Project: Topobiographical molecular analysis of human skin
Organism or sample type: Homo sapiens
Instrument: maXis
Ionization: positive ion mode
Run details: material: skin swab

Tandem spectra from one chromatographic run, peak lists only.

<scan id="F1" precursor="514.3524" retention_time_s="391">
<peak_mz>125.0932 127.1466 133.0743 133.9726 143.0643 155.0999 177.1084 188.1011 254.1450 271.1227 291.1509 315.2778 341.2974 348.1930 362.2176 375.1988 399.3023 414.7574 417.2422 426.2285 477.3237 505.8634 506.3647 508.3363 508.8402 512.3224 512.6740 512.8285</peak_mz>
<relInt>17 16 15 14 16 16 16 15 14 15 14 21 17 15 18 17 15 28 15 15 15 100 62 44 44 29 15 33</relInt>
</scan>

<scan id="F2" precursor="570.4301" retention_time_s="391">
<peak_mz>133.0841 141.1139 177.1125 178.1156 183.1120 193.1214 207.0628 215.0253 221.1381 224.1550 252.1647 317.3128 359.3040 371.2248 382.7051 383.2615 385.2552 401.2578 445.2936 480.8006 508.4153 547.5317 551.4088 552.4181 553.4286 554.4318 568.3513 568.4385</peak_mz>
<relInt>43 17 20 15 15 15 17 17 23 17 19 17 15 44 15 15 15 21 15 15 15 17 32 37 100 25 17 70</relInt>
</scan>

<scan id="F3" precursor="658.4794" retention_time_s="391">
<peak_mz>125.1281 133.0853 135.0748 157.0821 160.9857 177.1091 183.2127 239.1362 254.1450 271.2583 297.2173 329.1436 337.0866 341.2203 345.0357 353.2080 365.1256 365.1560 371.1604 436.0659 451.3175 459.2702 464.3002 465.7537 527.2992 641.4774 642.4871 656.4889</peak_mz>
<relInt>19 46 18 20 18 29 18 19 18 18 18 18 18 18 19 18 24 24 18 21 18 28 18 24 18 100 22 95</relInt>
</scan>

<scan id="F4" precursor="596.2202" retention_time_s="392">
<peak_mz>105.0318 106.0348 149.0578 150.0605 163.0739 164.0761 177.1122 193.0845 194.0857 221.1142 222.1185 341.0992 342.1008 369.1314 370.1347 399.1403 400.1444 415.2531 505.2865 579.2161</peak_mz>
<relInt>34 5 68 9 100 17 8 37 5 25 3 46 8 10 6 15 5 5 3 4</relInt>
</scan>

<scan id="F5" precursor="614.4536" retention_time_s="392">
<peak_mz>106.0480 110.0634 119.0522 133.0849 157.1020 177.0921 209.1162 219.1291 221.1428 244.2466 261.1592 272.2664 301.1410 309.1893 310.2004 315.2976 337.1033 371.2240 372.1568 415.2487 491.3114 513.2639 527.8105 595.4553 596.9830 597.4552 598.4565 612.4659</peak_mz>
<relInt>12 16 14 33 15 22 14 14 19 14 16 15 12 16 13 13 39 17 14 29 12 13 14 15 12 100 37 51</relInt>
</scan>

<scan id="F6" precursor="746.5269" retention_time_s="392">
<peak_mz>96.0912 97.0975 133.0972 211.1075 221.1367 227.1205 245.1348 266.1653 267.1728 271.2602 283.1722 325.2739 331.2136 365.1300 459.2886 483.3628 484.3640 485.3749 513.2953 547.3392 554.2138 558.5940 714.4322 727.5051 729.5342 730.5240 731.5322 744.5375</peak_mz>
<relInt>12 13 13 14 14 24 12 13 12 27 13 13 15 12 12 100 40 18 14 13 13 13 13 15 47 31 15 18</relInt>
</scan>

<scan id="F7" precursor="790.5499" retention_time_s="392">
<peak_mz>105.0299 124.9947 168.9937 184.0683 201.1097 221.1409 279.1293 298.9472 309.1145 309.1880 315.2951 350.1545 368.1787 371.1526 383.1720 395.3630 411.1283 415.1573 430.9453 451.2710 454.1348 485.2881 601.1924 638.7866 728.0797 752.4949 773.5635 788.5809</peak_mz>
<relInt>53 47 45 43 51 49 45 43 49 43 49 47 57 51 43 43 43 47 55 60 43 60 47 100 43 53 53 77</relInt>
</scan>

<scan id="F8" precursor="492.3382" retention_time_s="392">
<peak_mz>133.0835 181.1238 254.1418 285.1000 298.1812 321.2519 327.1988 335.1765 337.1741 341.2974 384.2251 392.7407 401.3071 433.3507 436.2195 444.2118 450.7221 451.1189 451.2921 472.2810 481.8125 483.8503 484.3477 484.8423 485.3502 486.3247 486.8301 490.3058</peak_mz>
<relInt>13 8 8 8 8 8 12 8 8 9 13 12 8 8 8 8 9 10 8 8 8 100 23 35 13 25 13 13</relInt>
</scan>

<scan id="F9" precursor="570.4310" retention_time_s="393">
<peak_mz>127.1440 133.0835 177.1098 205.0734 222.1413 225.1532 239.1436 243.1628 261.1110 262.1786 265.1635 269.1794 271.2626 272.1646 357.2286 371.2225 372.2269 375.2298 397.2429 406.2528 529.1130 536.0089 551.4089 552.4140 553.4277 554.4310 555.4295 568.4370</peak_mz>
<relInt>15 20 23 15 22 23 13 13 13 14 15 13 14 16 14 28 18 24 21 16 14 14 29 16 100 60 25 54</relInt>
</scan>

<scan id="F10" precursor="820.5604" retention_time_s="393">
<peak_mz>130.0708 133.0862 149.1245 169.1901 177.1117 178.1102 227.1414 242.0486 294.1472 301.2685 301.2927 309.1842 315.2866 316.0531 316.2842 332.0897 346.3108 397.2442 428.7728 510.7579 575.2803 617.2533 755.9475 803.5738 804.5739 817.5923 818.5811 818.5959</peak_mz>
<relInt>23 26 22 19 37 20 21 19 20 26 20 31 19 21 19 19 25 27 25 23 25 20 21 100 44 51 36 20</relInt>
</scan>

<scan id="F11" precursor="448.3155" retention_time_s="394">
<peak_mz>105.0281 127.1511 184.2193 263.0776 279.7042 307.1844 315.3010 317.6952 321.1228 340.2015 347.1882 348.7185 351.1916 353.2354 380.2392 429.2850 431.3075 431.8082 439.8235 440.3204 440.8302 441.3292 442.3034 442.8037 443.2935 445.3654 446.2821 446.3541</peak_mz>
<relInt>10 9 8 8 8 11 8 8 8 8 8 14 8 9 9 8 15 10 100 21 20 8 62 9 14 9 21 8</relInt>
</scan>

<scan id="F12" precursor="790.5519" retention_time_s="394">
<peak_mz>91.0548 95.0862 105.0715 117.0906 119.0739 133.0846 177.1111 178.1181 179.0081 181.1184 221.1319 227.2403 239.2235 265.1592 281.1358 315.2864 374.8656 411.2370 450.1438 590.9068 591.3552 592.3527 652.9894 767.1290 773.5562 774.5591 775.5483 788.5754</peak_mz>
<relInt>13 13 11 22 11 45 33 10 10 10 17 19 11 14 12 16 10 14 11 12 18 21 11 13 100 53 19 13</relInt>
</scan>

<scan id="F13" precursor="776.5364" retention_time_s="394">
<peak_mz>106.0684 117.0913 133.0854 140.0766 141.0713 168.0928 177.1119 213.1199 219.1202 221.1368 272.2663 309.1848 315.2788 316.3288 337.1085 365.1339 454.0287 483.2754 521.2172 523.8668 571.7950 591.3582 674.2075 684.2545 759.5447 760.5573 773.5594 774.5611</peak_mz>
<relInt>20 32 32 20 19 20 72 20 19 35 31 27 34 19 19 21 19 19 26 22 19 26 20 19 100 31 86 64</relInt>
</scan>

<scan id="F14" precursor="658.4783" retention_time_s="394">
<peak_mz>105.0663 133.0846 164.0779 177.1102 199.1313 221.1369 233.0624 243.1479 261.1078 298.0643 327.1913 333.1738 365.1339 371.2233 397.2531 419.2180 421.3619 449.2838 459.2762 466.3829 489.1718 520.1193 626.9102 641.4800 642.4833 643.4835 648.9061 656.4335</peak_mz>
<relInt>12 34 12 24 17 18 13 11 17 13 20 12 20 17 11 11 12 12 12 12 15 12 15 100 51 19 16 14</relInt>
</scan>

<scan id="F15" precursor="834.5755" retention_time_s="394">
<peak_mz>105.0369 111.1192 125.0035 133.0860 143.0809 187.0907 221.1381 253.1538 263.0743 283.1194 309.1883 317.2984 341.1246 348.9686 353.2100 366.1442 405.9843 427.1467 491.3861 496.7510 547.3268 583.3290 635.3811 752.5131 787.3096 817.5814 819.5792 832.5590</peak_mz>
<relInt>56 53 58 49 49 58 47 49 53 47 69 47 51 53 53 49 49 71 49 60 51 47 56 96 51 100 49 71</relInt>
</scan>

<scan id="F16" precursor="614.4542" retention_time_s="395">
<peak_mz>125.1303 133.0859 137.1274 175.0895 177.1107 183.2090 187.0391 189.0486 221.1371 230.1446 233.0666 243.1535 249.0676 261.1720 271.2589 315.2914 331.2107 337.1012 353.2097 375.2354 415.2498 550.7228 582.8684 597.4553 598.4557 599.4507 612.3975 612.4668</peak_mz>
<relInt>13 19 9 10 45 8 10 8 13 8 11 8 12 8 12 18 8 15 12 11 19 10 12 100 39 20 8 10</relInt>
</scan>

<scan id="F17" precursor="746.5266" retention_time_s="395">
<peak_mz>98.0598 103.0374 113.1296 133.0831 137.1274 161.1203 175.0982 177.1087 211.0872 221.1380 227.2269 250.0726 265.1667 266.1727 279.2256 281.1524 338.1038 401.2683 418.2212 481.8908 503.3071 507.3039 528.6831 547.3302 715.9047 729.5335 730.5383 744.5474</peak_mz>
<relInt>12 10 11 17 11 17 11 37 11 19 11 10 13 11 10 11 22 13 11 11 10 10 11 16 12 100 42 11</relInt>
</scan>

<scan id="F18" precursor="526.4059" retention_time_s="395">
<peak_mz>113.1305 121.0607 127.1443 131.0887 133.0848 134.0853 177.1100 178.1125 183.2087 188.0983 199.1212 210.1178 263.2207 265.1611 271.2601 283.1709 300.2858 327.1997 339.7160 358.3041 359.3059 365.1672 414.7562 507.3734 509.3995 510.4057 511.4062 524.4092</peak_mz>
<relInt>8 9 14 8 18 12 21 8 8 10 8 8 8 12 8 21 9 37 10 8 9 8 9 17 100 48 15 15</relInt>
</scan>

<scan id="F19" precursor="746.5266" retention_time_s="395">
<peak_mz>113.1317 117.0880 133.0845 156.0943 157.0845 164.9653 175.1008 177.1112 209.1563 221.1339 227.1324 265.1617 271.2589 315.2878 316.2896 342.2050 348.2188 491.3829 503.3079 547.3282 605.2499 658.4878 720.3107 729.5356 730.5321 731.5453 732.5383 744.5540</peak_mz>
<relInt>16 19 38 11 10 11 12 23 10 14 10 33 26 23 17 10 11 10 10 24 13 10 12 100 78 15 12 12</relInt>
</scan>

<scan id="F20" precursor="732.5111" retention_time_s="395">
<peak_mz>133.0848 177.1109 221.1359 222.1323 223.1456 225.0984 239.1536 257.2413 265.1745 271.2679 301.2708 302.2735 309.1852 315.2857 338.1202 345.3125 346.3033 353.2112 371.2253 389.2393 537.4228 547.3268 663.4694 679.4988 715.5217 716.5203 729.5341 730.5407</peak_mz>
<relInt>88 67 47 30 21 20 21 30 28 34 20 22 19 36 30 20 19 22 30 39 20 26 29 19 75 89 100 41</relInt>
</scan>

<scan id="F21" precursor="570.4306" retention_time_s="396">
<peak_mz>133.0843 134.0899 146.1147 164.1059 177.1115 188.0989 189.0429 221.1383 227.2358 233.0765 243.8676 265.1620 271.2584 309.1875 315.2858 327.2007 365.1298 371.2254 372.2230 456.7397 481.3090 534.3346 541.3245 549.3175 553.4261 554.4365 555.4313 568.4494</peak_mz>
<relInt>16 7 5 6 20 5 7 17 6 6 5 7 5 7 16 8 11 22 9 6 8 7 6 8 100 43 8 10</relInt>
</scan>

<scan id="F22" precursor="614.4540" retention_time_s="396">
<peak_mz>133.0883 177.1099 189.0406 207.0550 213.1663 251.0388 251.0778 265.1584 268.1810 276.1675 278.0938 337.1020 365.1443 376.2410 397.2389 401.2233 415.2535 425.2929 426.3473 427.2427 499.3893 533.3488 536.5152 583.3510 597.4557 598.4552 599.4642 612.4649</peak_mz>
<relInt>32 17 34 17 10 10 16 10 10 10 11 31 10 11 14 10 14 16 11 12 14 17 12 12 100 29 18 13</relInt>
</scan>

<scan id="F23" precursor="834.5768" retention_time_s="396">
<peak_mz>133.0844 175.0982 177.0530 177.1076 184.0667 227.1174 263.1453 266.1694 291.9485 353.2094 358.9441 365.1372 441.2617 524.9776 539.4111 584.9628 600.2614 629.3055 636.3823 663.7634 693.4591 758.4585 785.3638 817.5905 818.5934 819.5842 832.5613 832.5992</peak_mz>
<relInt>40 24 24 16 19 21 22 20 24 28 20 27 14 20 20 20 24 22 15 20 20 20 22 100 35 23 14 38</relInt>
</scan>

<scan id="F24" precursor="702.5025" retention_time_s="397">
<peak_mz>100.0106 105.0328 111.1171 133.0840 163.0764 166.8604 177.1115 201.1322 221.1326 234.0701 269.2401 309.1878 343.1533 365.1346 397.2439 403.3407 408.0540 503.3083 504.2991 605.4222 606.4178 613.3965 637.1743 671.4586 685.5056 686.5064 687.5247 700.5281</peak_mz>
<relInt>9 7 8 21 19 8 12 8 10 7 8 12 8 57 14 10 8 18 12 34 9 8 7 8 100 39 9 12</relInt>
</scan>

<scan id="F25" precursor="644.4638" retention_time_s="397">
<peak_mz>90.0615 133.0838 134.0876 177.1084 221.1371 223.1409 257.2444 258.2502 265.1639 271.2620 272.2531 301.2706 315.2802 327.1985 353.2149 365.1325 397.2361 415.2549 459.2784 460.2805 561.3967 562.4008 605.8761 627.4653 628.4673 629.4896 641.4826 642.4877</peak_mz>
<relInt>5 31 8 31 20 9 9 8 8 7 5 7 6 6 6 19 10 5 15 7 34 15 5 100 19 6 13 8</relInt>
</scan>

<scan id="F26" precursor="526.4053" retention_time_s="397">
<peak_mz>117.0906 123.0926 127.1453 132.0784 133.0849 155.0961 177.1102 199.1217 221.1374 255.0902 266.1694 271.2585 272.2629 283.1740 290.2287 301.2133 309.1928 315.2878 327.1977 328.2029 356.2935 406.2508 428.2579 428.7627 436.7717 509.3997 510.4034 511.4094</peak_mz>
<relInt>14 7 10 7 16 11 24 9 21 7 7 9 10 12 8 7 10 10 63 24 7 9 9 10 10 100 33 7</relInt>
</scan>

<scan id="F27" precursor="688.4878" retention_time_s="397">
<peak_mz>117.0870 133.0830 154.0789 177.1098 221.1437 257.2437 264.1880 265.1637 309.1886 311.8398 327.8821 338.2664 363.6642 422.3541 459.2713 503.3039 515.3466 557.7200 569.2875 605.4208 609.3409 660.4484 671.4932 681.9517 682.4490 685.5093 686.5109 686.5758</peak_mz>
<relInt>19 75 16 27 38 45 16 28 26 23 17 18 17 17 17 38 23 20 17 20 19 18 63 17 17 100 31 18</relInt>
</scan>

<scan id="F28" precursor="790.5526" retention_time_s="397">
<peak_mz>129.0005 133.0830 175.0745 183.2050 205.1445 221.1359 231.0533 264.1395 265.1681 288.1393 309.1790 333.2064 337.1192 447.3725 451.3003 577.2848 610.2836 692.6373 707.3600 729.5257 732.5225 773.5607 774.5616 775.5695 783.0364 785.0740 787.5103 788.5541</peak_mz>
<relInt>16 35 17 20 18 24 18 15 15 18 15 19 18 16 15 17 19 19 21 18 15 100 37 20 18 16 20 20</relInt>
</scan>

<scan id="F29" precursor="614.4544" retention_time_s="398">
<peak_mz>133.0842 134.0899 177.1109 179.1279 183.2072 221.1362 265.1622 271.2635 315.2885 316.2875 317.7024 327.1965 337.1039 338.1096 353.2223 365.1311 371.2257 401.2154 415.2524 416.2530 465.3771 553.4265 597.4555 598.4577 599.4575 600.4557</peak_mz>
<relInt>11 3 17 4 4 12 10 8 13 3 4 5 6 5 7 3 3 3 23 8 5 5 100 39 13 4</relInt>
</scan>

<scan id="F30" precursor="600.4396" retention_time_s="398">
<peak_mz>117.0870 124.0739 131.0659 133.0837 177.1086 183.2061 221.1369 227.2328 240.1069 243.1448 257.2466 261.1074 265.1635 301.2719 309.1890 315.2855 318.2058 365.1324 366.1392 371.2314 415.2495 416.2562 417.2542 495.3907 583.4389 584.4421 597.4596 598.4600</peak_mz>
<relInt>7 5 8 20 20 6 12 8 6 5 26 5 13 22 8 9 5 32 5 6 19 10 5 7 100 48 17 6</relInt>
</scan>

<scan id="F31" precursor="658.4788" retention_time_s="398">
<peak_mz>113.1318 133.0856 135.0863 155.0974 175.0935 177.1087 207.0398 221.1371 233.0703 265.1586 271.2645 272.2696 277.0902 309.1880 354.2251 358.7898 401.2686 459.2744 561.3978 562.3984 563.3924 569.8524 583.4594 597.4459 641.3719 641.4820 642.4836 643.4880</peak_mz>
<relInt>8 13 9 10 7 22 9 16 8 17 11 8 7 16 7 8 8 24 31 20 8 7 11 12 8 100 31 33</relInt>
</scan>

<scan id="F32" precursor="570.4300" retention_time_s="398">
<peak_mz>111.1126 133.0843 177.1113 183.2087 221.1363 265.1642 266.1727 271.2614 315.2895 337.1023 371.2259 465.3700 553.4284 554.4323 555.4334</peak_mz>
<relInt>4 8 7 3 12 4 4 6 7 3 20 3 100 25 9</relInt>
</scan>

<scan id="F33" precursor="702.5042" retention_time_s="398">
<peak_mz>117.0906 133.0833 163.0741 177.1122 183.2107 189.0448 228.0082 265.1616 271.2592 277.0938 309.1884 315.2816 365.1335 441.2709 503.3041 504.3117 587.4122 605.4208 606.4262 607.4219 608.4285 621.3888 641.4797 648.4201 685.5076 686.5110 687.5132 698.4385</peak_mz>
<relInt>8 8 7 6 7 6 6 11 7 7 8 6 40 7 8 7 13 100 28 7 6 8 6 6 48 17 8 6</relInt>
</scan>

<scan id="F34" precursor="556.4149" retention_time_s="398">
<peak_mz>133.0846 177.1094 178.1169 213.2202 221.1375 222.1438 240.1454 257.2452 265.1619 271.2657 284.1767 301.2726 309.1833 315.2855 327.2036 353.2141 371.2235 372.2260 373.2299 448.2309 450.2691 495.3861 539.4125 540.4177 541.4203 549.8803 550.3917 553.4343</peak_mz>
<relInt>23 26 5 11 14 9 4 20 9 4 4 7 5 7 7 7 13 8 4 5 5 15 100 29 8 9 7 12</relInt>
</scan>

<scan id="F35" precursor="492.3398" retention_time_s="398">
<peak_mz>133.0829 177.1109 183.2070 228.0322 243.1517 254.1386 271.2581 276.1445 289.1629 320.7679 384.2313 392.7452 393.2432 394.2490 395.2246 415.2608 439.8256 475.3346 475.8366 483.8501 484.3513 484.8533 485.3549 486.3261 486.8299 487.3309 489.3162 490.3273</peak_mz>
<relInt>13 5 4 4 8 6 5 4 5 4 8 17 5 4 7 5 7 4 7 100 46 11 4 27 16 9 4 4</relInt>
</scan>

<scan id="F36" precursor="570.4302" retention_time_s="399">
<peak_mz>133.0846 177.1096 183.2068 221.1363 227.2338 239.1488 265.1612 271.2613 272.2627 309.1861 315.2869 353.2165 371.2264 372.2296 465.3796 509.4067 553.4285 554.4314 555.4342 568.2701 568.4370</peak_mz>
<relInt>14 13 5 7 3 4 10 8 5 5 16 5 30 12 6 6 100 32 7 3 4</relInt>
</scan>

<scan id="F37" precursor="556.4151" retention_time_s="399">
<peak_mz>117.0888 127.1467 133.0852 163.0737 177.1078 183.2081 221.1378 223.1395 257.2449 258.2469 271.2632 274.1922 301.2737 302.2702 309.1921 327.2025 371.2258 373.2354 407.3396 450.7755 458.7761 539.4136 540.4160 541.4227 542.4124 549.8986 553.4221 554.4343</peak_mz>
<relInt>6 6 35 11 23 6 25 5 20 5 6 5 10 8 6 6 29 6 8 7 5 100 25 14 5 8 9 20</relInt>
</scan>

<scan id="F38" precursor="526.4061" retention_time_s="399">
<peak_mz>133.0842 161.1158 177.1110 221.1373 265.1634 271.2599 283.1734 309.1865 315.2878 327.1996 328.2039 509.4019 510.4056 511.4120</peak_mz>
<relInt>13 3 19 10 4 9 6 3 6 36 9 100 25 5</relInt>
</scan>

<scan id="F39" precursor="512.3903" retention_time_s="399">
<peak_mz>131.0682 133.0830 169.1975 177.1101 178.1137 183.2088 199.1213 213.2179 214.2240 221.1357 239.1479 257.2448 258.2480 283.1740 301.2693 302.2726 315.2821 327.1990 328.1999 406.2468 407.3317 451.3628 472.2956 495.3880 496.3895 497.3940 505.8643 506.3653</peak_mz>
<relInt>4 14 3 15 4 4 3 7 3 8 4 15 4 4 11 4 3 27 4 3 3 3 3 100 40 4 6 4</relInt>
</scan>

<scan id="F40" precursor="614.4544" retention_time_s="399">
<peak_mz>111.1192 127.1501 133.0837 153.0614 161.1119 173.1517 177.1114 183.2110 221.1373 223.1500 265.1582 271.2629 283.1720 315.2866 316.2914 337.0995 353.2080 359.3112 397.2403 415.2521 416.2556 421.3499 438.3648 509.4120 597.4557 598.4567 599.4595 612.3041</peak_mz>
<relInt>4 5 15 4 6 11 9 6 16 6 6 13 6 9 5 9 5 7 6 32 20 5 5 6 100 36 11 5</relInt>
</scan>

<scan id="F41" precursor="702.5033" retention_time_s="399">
<peak_mz>117.0909 131.0682 133.0846 163.0355 163.0720 177.1079 178.1122 221.1406 265.1563 271.2593 309.1932 315.2914 327.2119 343.1523 344.1511 359.3136 365.1351 415.2480 503.3044 542.1855 605.4216 606.4235 629.4097 642.1276 685.5078 686.5096 687.5204 699.4777</peak_mz>
<relInt>5 6 14 5 18 16 10 12 11 10 7 8 5 6 7 5 43 6 20 6 38 17 5 5 100 42 7 7</relInt>
</scan>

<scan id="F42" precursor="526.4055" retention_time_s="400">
<peak_mz>133.0848 177.1108 183.2083 221.1348 227.2355 265.1640 271.2603 315.2894 327.1988 328.2018 509.4028 510.4074 511.4092</peak_mz>
<relInt>17 16 3 8 3 5 4 11 34 8 100 25 8</relInt>
</scan>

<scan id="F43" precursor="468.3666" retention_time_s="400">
<peak_mz>102.0650 113.1312 133.0845 177.1106 183.2080 199.1240 213.2186 221.1358 239.1451 243.1511 257.2434 258.2515 265.1640 283.1722 284.1764 301.2690 302.2769 362.2191 362.7201 363.3079 373.2123 407.3393 451.3600 452.3626 453.3240 453.3672 462.3424</peak_mz>
<relInt>3 3 31 18 3 3 6 12 5 4 16 3 6 23 4 5 4 10 4 4 3 3 100 25 3 7 3</relInt>
</scan>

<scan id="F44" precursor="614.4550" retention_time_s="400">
<peak_mz>105.0329 133.0835 177.1093 181.2014 183.2065 207.1371 221.1395 227.2378 261.1078 265.1616 271.2611 272.2598 309.1898 311.2154 315.2848 316.2888 327.1989 337.1072 415.2506 416.2516 465.3831 513.2863 585.8866 597.4550 598.4594 599.4589 600.4658 612.4745</peak_mz>
<relInt>4 9 8 3 9 3 3 3 3 7 7 3 8 3 11 3 5 5 19 8 4 4 3 100 29 5 3 3</relInt>
</scan>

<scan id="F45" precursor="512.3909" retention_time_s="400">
<peak_mz>133.0849 177.1114 199.1215 213.2186 221.1373 227.2313 257.2477 271.2536 283.1762 301.2708 310.1991 315.2928 327.1979 384.2390 406.2473 406.7285 425.7319 430.8297 457.3817 475.2626 495.3866 496.3913 497.3959 505.8622 506.3552 509.4037 510.3968 510.4383</peak_mz>
<relInt>43 24 10 14 13 14 18 19 11 20 11 11 36 14 31 10 12 10 11 11 100 17 11 18 14 14 13 12</relInt>
</scan>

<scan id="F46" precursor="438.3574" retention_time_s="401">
<peak_mz>133.0850 134.0858 151.0936 155.0961 177.1108 195.1192 221.1360 239.1469 240.1513 271.2615 315.2863 353.2163 406.2560 417.2453 421.3501 422.3544 423.3551</peak_mz>
<relInt>30 4 3 3 14 3 5 59 9 4 5 4 4 4 100 31 6</relInt>
</scan>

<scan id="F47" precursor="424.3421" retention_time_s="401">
<peak_mz>97.0955 107.0844 127.1442 133.0831 177.1082 195.1169 198.1293 199.1270 217.1822 221.1353 222.1343 239.1483 240.1529 243.1521 257.2470 318.1924 318.2589 318.7010 327.2094 384.2410 387.2144 390.2287 392.2500 407.3325 408.3373 409.2920 421.3525 422.3547</peak_mz>
<relInt>5 5 5 49 26 8 6 6 5 7 6 61 9 11 9 12 7 11 5 5 6 5 5 100 25 10 6 7</relInt>
</scan>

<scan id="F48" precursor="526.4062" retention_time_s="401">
<peak_mz>133.0837 177.1096 183.2067 221.1355 284.1787 315.2856 316.2895 327.1999 328.2022 329.2030 421.3567 428.2526 465.3713 509.4018 510.4046 511.4083</peak_mz>
<relInt>11 14 7 10 3 8 3 46 9 3 3 4 4 100 33 6</relInt>
</scan>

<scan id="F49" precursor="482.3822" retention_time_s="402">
<peak_mz>113.1291 133.0837 177.1104 183.2109 221.1364 239.1482 271.2601 283.1733 284.1760 377.3201 421.3443 465.3763 466.3808 467.3762</peak_mz>
<relInt>4 21 15 9 11 4 7 47 10 3 3 100 26 7</relInt>
</scan>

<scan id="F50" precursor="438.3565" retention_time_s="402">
<peak_mz>133.0831 177.1100 183.2089 221.1379 239.1473 240.1498 271.2625 421.2763 421.3491 422.3523 423.3516</peak_mz>
<relInt>21 10 3 7 55 11 6 3 100 21 5</relInt>
</scan>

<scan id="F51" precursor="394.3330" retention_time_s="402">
<peak_mz>97.9673 103.0536 113.1276 114.1364 127.1478 133.0833 147.1041 151.1464 162.0393 168.0980 177.0870 177.1108 183.2107 190.0914 195.1209 196.1268 205.0706 209.0443 221.1340 228.1300 255.1507 255.2142 265.1584 302.2771 309.1949 377.3240 378.3256 379.3276</peak_mz>
<relInt>4 4 3 4 5 23 4 3 4 3 13 13 3 4 100 6 4 4 4 3 3 4 4 3 4 94 24 4</relInt>
</scan>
